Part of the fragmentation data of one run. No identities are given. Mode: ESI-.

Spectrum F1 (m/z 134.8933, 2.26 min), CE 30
92.024 <673>, 93.027 <11>, 107.035 <15>, 134.893 <1000>

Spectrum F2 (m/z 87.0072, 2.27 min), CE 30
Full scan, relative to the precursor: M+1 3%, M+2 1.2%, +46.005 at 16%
59.012 <88>, 59.984 <32>, 87.007 <1000>

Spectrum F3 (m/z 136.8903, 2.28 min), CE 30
92.024 <13>, 92.049 <28>, 93.033 <500>, 93.044 <88>, 94.028 <42>, 99.924 <8>, 108.044 <21>, 114.971 <6>, 123.031 <42>, 136.891 <1000>

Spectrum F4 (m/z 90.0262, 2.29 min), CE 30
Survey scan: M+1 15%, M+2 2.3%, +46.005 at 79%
59.012 <105>, 71.012 <208>, 87.007 <178>, 90.026 <1000>

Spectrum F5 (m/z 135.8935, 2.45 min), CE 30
65.013 <55>, 92.024 <1000>, 92.049 <53>, 93.027 <84>, 93.033 <286>, 93.044 <40>, 99.925 <21>, 108.044 <44>, 135.894 <389>

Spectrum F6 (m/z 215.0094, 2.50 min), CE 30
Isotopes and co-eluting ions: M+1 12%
77.050 <13>, 141.400 <11>, 215.010 <1000>

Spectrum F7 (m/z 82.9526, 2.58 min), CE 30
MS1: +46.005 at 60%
66.958 <36>, 82.953 <1000>

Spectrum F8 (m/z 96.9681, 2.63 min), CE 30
78.958 <1000>, 96.968 <213>

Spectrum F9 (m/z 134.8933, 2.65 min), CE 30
65.013 <14>, 92.024 <585>, 99.924 <14>, 107.035 <16>, 134.893 <1000>

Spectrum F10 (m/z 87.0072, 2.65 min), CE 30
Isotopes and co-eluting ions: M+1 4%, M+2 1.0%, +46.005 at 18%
59.012 <116>, 59.984 <30>, 87.007 <1000>

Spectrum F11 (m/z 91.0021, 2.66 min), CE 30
63.961 <1000>

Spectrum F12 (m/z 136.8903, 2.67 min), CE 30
66.033 <8>, 92.024 <12>, 92.049 <31>, 93.033 <596>, 93.044 <128>, 94.028 <48>, 95.023 <10>, 99.924 <10>, 108.044 <37>, 136.891 <1000>

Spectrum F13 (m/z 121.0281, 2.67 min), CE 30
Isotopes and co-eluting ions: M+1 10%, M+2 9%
55.016 <7>, 59.012 <9>, 66.033 <14>, 66.051 <7>, 82.999 <7>, 92.959 <9>, 94.028 <337>, 121.028 <1000>

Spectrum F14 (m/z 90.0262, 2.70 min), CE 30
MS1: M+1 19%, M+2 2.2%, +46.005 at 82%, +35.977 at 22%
59.012 <153>, 71.012 <308>, 87.007 <276>, 90.026 <1000>

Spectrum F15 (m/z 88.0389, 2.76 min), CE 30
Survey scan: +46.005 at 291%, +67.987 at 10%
59.012 <230>, 60.992 <49>, 64.045 <29>, 71.012 <373>, 88.039 <1000>

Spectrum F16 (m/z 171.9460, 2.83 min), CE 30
74.023 <105>, 99.925 <354>, 111.080 <95>, 115.919 <1000>, 127.075 <115>, 130.086 <338>, 131.082 <268>, 143.019 <75>, 154.946 <922>, 171.946 <775>

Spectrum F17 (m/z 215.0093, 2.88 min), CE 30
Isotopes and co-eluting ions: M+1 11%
61.987 <29>, 125.129 <12>, 151.024 <24>, 173.091 <15>, 215.009 <1000>

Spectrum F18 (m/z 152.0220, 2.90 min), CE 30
108.019 <1000>, 109.015 <28>, 109.022 <104>, 126.030 <81>

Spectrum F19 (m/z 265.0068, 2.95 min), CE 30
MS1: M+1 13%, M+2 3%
114.069 <13>, 118.872 <12>, 134.046 <14>, 151.025 <1000>, 152.029 <14>, 158.021 <12>, 191.005 <47>, 219.001 <132>, 219.815 <11>, 237.011 <74>

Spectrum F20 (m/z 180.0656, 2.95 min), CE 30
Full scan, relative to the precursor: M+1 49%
71.012 <164>, 72.008 <154>, 87.007 <121>, 89.023 <232>, 93.033 <146>, 101.023 <178>, 119.049 <252>, 161.045 <155>, 163.039 <612>, 180.066 <1000>

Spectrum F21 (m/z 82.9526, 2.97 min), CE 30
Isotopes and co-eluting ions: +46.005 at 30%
66.958 <34>, 82.953 <1000>

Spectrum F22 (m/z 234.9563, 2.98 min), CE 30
82.953 <1000>, 99.924 <31>, 110.982 <17>, 125.928 <30>, 133.014 <78>, 134.022 <148>, 151.025 <119>, 207.945 <34>, 219.044 <19>, 234.956 <654>

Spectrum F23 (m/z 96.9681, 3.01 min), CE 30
78.957 <1000>, 96.968 <229>

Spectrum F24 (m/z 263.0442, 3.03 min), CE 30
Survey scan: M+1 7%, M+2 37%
52.304 <64>, 61.839 <71>, 111.018 <130>, 130.086 <1000>, 131.353 <77>

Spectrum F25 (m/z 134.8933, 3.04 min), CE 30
65.013 <25>, 92.024 <1000>, 93.027 <15>, 134.893 <104>

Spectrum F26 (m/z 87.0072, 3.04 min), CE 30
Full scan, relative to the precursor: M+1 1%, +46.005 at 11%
59.012 <56>, 59.015 <23>, 59.983 <36>, 87.007 <1000>

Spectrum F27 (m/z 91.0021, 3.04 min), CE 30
65.013 <1000>

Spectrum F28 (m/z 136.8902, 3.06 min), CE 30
92.024 <102>, 92.049 <20>, 93.027 <243>, 93.033 <760>, 93.044 <136>, 94.028 <79>, 108.020 <12>, 108.044 <12>, 110.023 <10>, 136.891 <1000>

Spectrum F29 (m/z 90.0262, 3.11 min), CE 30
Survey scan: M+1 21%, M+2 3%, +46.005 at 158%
59.012 <172>, 71.012 <302>, 87.007 <219>, 90.026 <1000>

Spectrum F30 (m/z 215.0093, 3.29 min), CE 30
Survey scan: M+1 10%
53.892 <12>, 84.020 <11>, 177.903 <16>, 215.009 <1000>

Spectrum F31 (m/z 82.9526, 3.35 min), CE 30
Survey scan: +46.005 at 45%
66.958 <30>, 82.953 <1000>

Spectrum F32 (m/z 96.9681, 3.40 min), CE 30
68.013 <16>, 78.957 <1000>, 96.968 <251>

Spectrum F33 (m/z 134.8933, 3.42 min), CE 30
92.024 <682>, 107.035 <15>, 134.893 <1000>

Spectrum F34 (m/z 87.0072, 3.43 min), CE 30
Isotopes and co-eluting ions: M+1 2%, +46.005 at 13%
59.012 <110>, 63.483 <19>, 69.215 <20>, 71.989 <23>, 87.007 <1000>

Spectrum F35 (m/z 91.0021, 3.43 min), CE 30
51.400 <836>, 52.305 <676>, 56.066 <926>, 58.109 <799>, 59.780 <674>, 60.110 <1000>, 75.126 <748>

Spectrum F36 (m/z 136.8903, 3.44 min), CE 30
92.024 <17>, 92.049 <40>, 93.033 <726>, 93.044 <105>, 94.028 <43>, 95.023 <10>, 99.924 <9>, 108.044 <41>, 109.040 <11>, 136.890 <1000>

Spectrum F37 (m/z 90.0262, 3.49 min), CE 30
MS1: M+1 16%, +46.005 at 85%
59.012 <191>, 60.992 <71>, 71.012 <328>, 87.007 <276>, 90.026 <1000>

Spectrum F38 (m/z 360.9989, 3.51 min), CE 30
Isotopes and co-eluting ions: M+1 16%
116.927 <1000>, 117.927 <79>, 134.046 <129>, 135.048 <16>, 234.797 <20>

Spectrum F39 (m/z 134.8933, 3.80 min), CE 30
92.024 <689>, 99.924 <19>, 107.035 <29>, 134.893 <1000>

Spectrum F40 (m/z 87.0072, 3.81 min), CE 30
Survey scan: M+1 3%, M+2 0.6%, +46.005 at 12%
59.012 <118>, 59.983 <28>, 87.007 <1000>

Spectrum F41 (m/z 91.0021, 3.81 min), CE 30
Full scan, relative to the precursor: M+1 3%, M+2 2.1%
72.232 <1000>

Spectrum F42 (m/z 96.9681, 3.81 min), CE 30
78.958 <1000>, 96.968 <202>

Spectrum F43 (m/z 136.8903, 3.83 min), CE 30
92.024 <15>, 92.049 <58>, 93.033 <841>, 93.044 <135>, 94.028 <38>, 94.036 <13>, 99.924 <16>, 108.044 <18>, 110.024 <9>, 136.890 <1000>

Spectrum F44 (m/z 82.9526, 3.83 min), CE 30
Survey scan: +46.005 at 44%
66.958 <36>, 82.953 <1000>

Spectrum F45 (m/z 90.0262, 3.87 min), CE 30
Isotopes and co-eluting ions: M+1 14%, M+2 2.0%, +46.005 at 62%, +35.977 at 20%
59.012 <180>, 60.992 <65>, 71.012 <274>, 87.007 <193>, 90.026 <1000>

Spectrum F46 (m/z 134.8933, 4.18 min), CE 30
65.013 <19>, 92.024 <870>, 93.027 <16>, 99.924 <15>, 107.035 <23>, 134.893 <1000>

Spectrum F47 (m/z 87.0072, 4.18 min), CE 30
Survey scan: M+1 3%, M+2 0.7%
59.012 <51>, 61.656 <20>, 67.189 <18>, 87.007 <1000>

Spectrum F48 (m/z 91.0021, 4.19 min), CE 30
56.819 <1000>, 71.624 <945>, 72.720 <850>, 78.204 <999>

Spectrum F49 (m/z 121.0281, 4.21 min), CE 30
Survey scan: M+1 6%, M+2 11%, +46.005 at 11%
57.926 <8>, 66.033 <16>, 69.894 <8>, 92.958 <13>, 94.028 <421>, 121.028 <1000>

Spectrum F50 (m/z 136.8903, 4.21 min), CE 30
92.024 <13>, 92.049 <45>, 93.033 <1000>, 93.044 <140>, 94.028 <68>, 94.036 <16>, 99.924 <13>, 108.044 <40>, 123.032 <41>, 136.891 <984>

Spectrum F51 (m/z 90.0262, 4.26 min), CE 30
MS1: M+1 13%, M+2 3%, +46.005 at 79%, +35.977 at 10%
59.012 <233>, 60.991 <68>, 71.012 <265>, 87.007 <240>, 90.026 <1000>

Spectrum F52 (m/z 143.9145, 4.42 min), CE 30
74.023 <23>, 83.049 <22>, 99.043 <37>, 99.924 <1000>, 100.039 <40>, 100.075 <64>, 100.924 <92>, 101.059 <40>, 115.919 <24>, 143.915 <179>

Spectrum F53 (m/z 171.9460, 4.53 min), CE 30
74.023 <120>, 75.075 <43>, 99.924 <276>, 115.919 <912>, 116.919 <56>, 127.956 <58>, 130.086 <294>, 131.081 <61>, 154.946 <745>, 171.946 <1000>

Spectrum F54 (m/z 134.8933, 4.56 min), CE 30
92.024 <820>, 107.035 <26>, 134.893 <1000>

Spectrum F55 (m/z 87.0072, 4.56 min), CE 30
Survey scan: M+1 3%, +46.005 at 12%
54.165 <22>, 59.012 <103>, 62.419 <22>, 62.996 <22>, 75.406 <19>, 78.467 <26>, 87.007 <1000>

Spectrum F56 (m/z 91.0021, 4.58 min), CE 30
61.953 <997>, 63.944 <1000>, 66.063 <928>, 74.025 <991>

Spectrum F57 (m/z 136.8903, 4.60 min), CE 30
89.044 <9>, 92.049 <18>, 93.033 <883>, 93.044 <133>, 94.028 <79>, 95.023 <18>, 108.044 <20>, 109.003 <13>, 109.028 <19>, 136.890 <1000>

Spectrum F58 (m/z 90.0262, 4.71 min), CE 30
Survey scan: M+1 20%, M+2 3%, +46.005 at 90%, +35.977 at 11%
59.012 <196>, 60.991 <64>, 71.012 <288>, 87.007 <194>, 90.026 <1000>

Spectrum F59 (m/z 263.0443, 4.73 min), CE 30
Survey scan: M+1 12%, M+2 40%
74.040 <711>, 111.018 <1000>, 125.995 <753>, 148.949 <908>

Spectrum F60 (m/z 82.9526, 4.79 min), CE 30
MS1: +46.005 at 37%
66.958 <38>, 82.953 <1000>

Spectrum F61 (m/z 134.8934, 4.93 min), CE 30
65.013 <19>, 92.024 <759>, 99.924 <23>, 107.035 <26>, 134.893 <1000>

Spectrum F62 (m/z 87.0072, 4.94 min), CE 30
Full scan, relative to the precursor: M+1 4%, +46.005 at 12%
57.222 <21>, 57.340 <21>, 59.012 <56>, 66.832 <20>, 87.007 <1000>

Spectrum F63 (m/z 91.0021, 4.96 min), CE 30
59.867 <833>, 74.653 <856>, 88.838 <1000>, 89.318 <777>

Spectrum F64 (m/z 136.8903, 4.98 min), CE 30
92.024 <14>, 92.049 <53>, 93.033 <790>, 93.044 <159>, 94.028 <57>, 95.023 <16>, 99.924 <20>, 108.044 <36>, 109.028 <12>, 136.890 <1000>

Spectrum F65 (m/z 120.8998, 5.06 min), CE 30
58.915 <28>, 65.940 <27>, 66.033 <52>, 79.956 <41>, 94.028 <1000>, 118.094 <31>, 120.900 <76>

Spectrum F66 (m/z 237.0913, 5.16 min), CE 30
53.225 <21>, 65.754 <20>, 79.956 <19>, 92.672 <38>, 92.677 <23>, 205.804 <21>, 237.092 <1000>

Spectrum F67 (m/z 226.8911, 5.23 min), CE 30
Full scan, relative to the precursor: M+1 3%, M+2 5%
70.044 <114>, 85.970 <102>, 120.900 <151>, 130.982 <289>, 158.977 <263>, 180.058 <302>, 181.072 <1000>, 183.138 <226>, 203.219 <131>

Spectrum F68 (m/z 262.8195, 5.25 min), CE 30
50.064 <18>, 88.909 <21>, 134.893 <1000>, 135.893 <131>, 136.890 <505>, 262.819 <46>

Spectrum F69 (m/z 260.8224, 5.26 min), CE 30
79.882 <14>, 132.898 <31>, 134.893 <1000>, 135.893 <19>, 153.867 <27>, 210.020 <16>, 252.194 <15>, 260.823 <31>

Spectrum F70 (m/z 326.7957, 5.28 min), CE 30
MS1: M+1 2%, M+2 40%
116.905 <441>, 118.903 <1000>, 120.900 <423>, 147.043 <73>, 229.144 <76>

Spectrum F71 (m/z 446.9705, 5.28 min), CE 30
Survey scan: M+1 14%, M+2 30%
118.903 <430>, 151.025 <609>, 211.101 <39>, 213.883 <41>, 283.069 <1000>, 284.072 <152>, 330.981 <54>

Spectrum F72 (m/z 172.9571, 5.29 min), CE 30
74.023 <30>, 99.924 <43>, 111.080 <149>, 115.919 <155>, 116.919 <31>, 127.111 <41>, 130.086 <51>, 131.081 <35>, 154.946 <1000>, 172.958 <248>

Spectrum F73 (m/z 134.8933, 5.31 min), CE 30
65.013 <16>, 92.024 <1000>, 93.027 <20>, 107.035 <37>, 134.893 <783>

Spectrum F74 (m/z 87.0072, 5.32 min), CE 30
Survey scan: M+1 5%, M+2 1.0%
51.440 <23>, 59.012 <136>, 59.424 <22>, 60.272 <29>, 68.796 <24>, 73.144 <28>, 82.020 <22>, 83.558 <25>, 87.007 <1000>

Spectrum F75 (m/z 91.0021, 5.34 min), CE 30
63.093 <967>, 64.003 <1000>

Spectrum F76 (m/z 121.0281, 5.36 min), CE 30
61.987 <9>, 65.975 <7>, 66.033 <15>, 93.044 <10>, 94.028 <378>, 101.022 <8>, 121.028 <1000>

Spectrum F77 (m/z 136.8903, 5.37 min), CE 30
92.024 <12>, 92.049 <63>, 93.033 <1000>, 93.044 <155>, 94.028 <58>, 94.036 <14>, 95.023 <13>, 99.924 <12>, 108.044 <63>, 136.890 <755>

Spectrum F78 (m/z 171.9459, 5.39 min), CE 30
74.023 <71>, 99.924 <423>, 111.080 <130>, 115.919 <1000>, 116.919 <58>, 127.075 <55>, 130.086 <276>, 154.946 <576>, 164.041 <38>, 171.946 <918>

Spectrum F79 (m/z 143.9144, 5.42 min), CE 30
71.012 <34>, 74.023 <34>, 83.049 <19>, 99.924 <1000>, 100.075 <59>, 100.924 <91>, 101.059 <37>, 115.919 <37>, 127.039 <32>, 143.914 <181>

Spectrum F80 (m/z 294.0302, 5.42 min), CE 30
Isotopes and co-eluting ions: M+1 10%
72.008 <39>, 127.965 <150>, 147.044 <143>, 159.107 <39>, 164.071 <741>, 173.971 <1000>, 175.986 <38>, 194.084 <44>, 211.046 <37>, 294.030 <382>

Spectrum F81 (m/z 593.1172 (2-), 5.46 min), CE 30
92.673 <37>, 96.968 <37>, 125.034 <1000>, 134.046 <158>, 150.041 <156>, 176.995 <163>, 195.006 <104>, 303.040 <98>, 328.047 <50>, 330.061 <108>

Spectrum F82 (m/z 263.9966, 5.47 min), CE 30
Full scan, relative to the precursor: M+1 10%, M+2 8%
79.956 <167>, 99.924 <44>, 115.919 <1000>, 116.049 <29>, 127.977 <31>, 147.066 <552>, 148.070 <109>, 183.066 <129>, 201.010 <193>, 233.001 <214>

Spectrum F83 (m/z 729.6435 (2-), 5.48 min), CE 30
125.034 <1000>, 134.046 <425>, 176.995 <246>, 195.005 <359>, 288.040 <284>, 303.039 <309>, 330.062 <561>, 368.006 <91>, 466.043 <200>, 643.118 <85>

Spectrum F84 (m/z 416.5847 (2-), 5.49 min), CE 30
78.958 <132>, 96.969 <35>, 110.035 <458>, 115.495 <31>, 125.034 <1000>, 176.995 <45>, 195.006 <266>, 215.432 <31>, 296.633 <34>, 321.049 <374>

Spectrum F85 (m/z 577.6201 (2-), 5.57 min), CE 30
96.968 <41>, 125.035 <180>, 127.770 <32>, 134.046 <1000>, 176.995 <63>, 195.005 <52>, 288.039 <51>, 303.040 <56>, 330.062 <162>, 410.028 <49>

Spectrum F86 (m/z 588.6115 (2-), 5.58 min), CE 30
96.968 <74>, 125.034 <1000>, 134.045 <206>, 150.041 <321>, 176.995 <261>, 195.006 <75>, 303.040 <292>, 321.049 <213>, 346.052 <55>, 401.015 <50>

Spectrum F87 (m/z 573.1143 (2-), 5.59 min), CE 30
96.968 <88>, 110.035 <54>, 125.034 <1000>, 134.046 <569>, 176.995 <139>, 195.006 <107>, 288.039 <42>, 303.039 <179>, 321.050 <43>, 330.063 <121>

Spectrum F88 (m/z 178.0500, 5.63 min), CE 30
59.012 <243>, 71.012 <265>, 87.007 <654>, 89.023 <219>, 99.007 <191>, 101.023 <87>, 117.018 <200>, 134.060 <1000>, 161.045 <917>, 178.050 <837>

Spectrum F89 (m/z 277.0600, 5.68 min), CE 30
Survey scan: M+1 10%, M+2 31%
53.078 <370>, 62.052 <401>, 121.028 <1000>, 125.034 <812>, 146.081 <605>, 148.041 <746>, 189.064 <568>

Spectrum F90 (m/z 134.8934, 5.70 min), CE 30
65.013 <23>, 92.024 <757>, 92.049 <16>, 93.027 <15>, 99.924 <25>, 107.035 <29>, 134.893 <1000>

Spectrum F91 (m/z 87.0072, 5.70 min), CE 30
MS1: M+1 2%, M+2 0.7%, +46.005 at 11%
51.901 <17>, 59.012 <86>, 87.007 <1000>

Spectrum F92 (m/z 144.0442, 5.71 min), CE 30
57.033 <35>, 74.023 <35>, 83.049 <27>, 99.924 <1000>, 100.075 <41>, 100.924 <113>, 101.059 <50>, 115.919 <35>, 127.039 <31>, 144.044 <298>

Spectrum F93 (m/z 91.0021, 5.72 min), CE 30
50.960 <875>, 66.955 <870>, 89.113 <1000>

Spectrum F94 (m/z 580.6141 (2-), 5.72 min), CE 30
125.034 <1000>, 134.046 <490>, 135.049 <40>, 176.995 <228>, 195.006 <147>, 303.041 <245>, 321.051 <86>, 330.061 <97>, 383.006 <42>, 634.108 <41>

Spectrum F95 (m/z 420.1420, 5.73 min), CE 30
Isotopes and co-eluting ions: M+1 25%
134.060 <127>, 178.050 <1000>, 179.054 <53>

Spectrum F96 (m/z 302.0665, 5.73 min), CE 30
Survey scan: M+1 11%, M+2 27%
59.964 <219>, 60.969 <218>, 125.035 <1000>, 132.905 <317>, 148.940 <269>

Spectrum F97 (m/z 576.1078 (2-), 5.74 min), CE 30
96.969 <36>, 125.034 <1000>, 176.995 <112>, 195.006 <45>, 303.040 <142>, 321.051 <108>, 383.006 <46>, 401.018 <45>, 481.045 <32>, 828.010 <33>

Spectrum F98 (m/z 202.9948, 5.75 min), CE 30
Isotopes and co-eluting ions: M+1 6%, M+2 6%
57.974 <121>, 63.943 <70>, 64.951 <1000>, 91.910 <61>, 96.958 <139>, 112.038 <56>, 123.044 <442>, 131.993 <691>, 160.039 <794>, 175.984 <402>

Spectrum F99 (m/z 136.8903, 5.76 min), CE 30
92.024 <18>, 92.049 <58>, 93.033 <857>, 93.044 <146>, 94.028 <66>, 95.024 <10>, 99.924 <17>, 108.044 <37>, 109.003 <22>, 136.891 <1000>

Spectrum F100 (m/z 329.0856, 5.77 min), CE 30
50.036 <16>, 61.987 <1000>, 164.071 <40>, 166.075 <24>, 253.311 <20>

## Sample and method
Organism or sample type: Mus musculus
MS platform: Thermo Q Exactive Orbitrap
Treatment: unilateral ischemia-reperfusion (UIR)
Method: negative mode
Time: day 21 after surgery
Material: kidney
Strain: C57BL/6
Sample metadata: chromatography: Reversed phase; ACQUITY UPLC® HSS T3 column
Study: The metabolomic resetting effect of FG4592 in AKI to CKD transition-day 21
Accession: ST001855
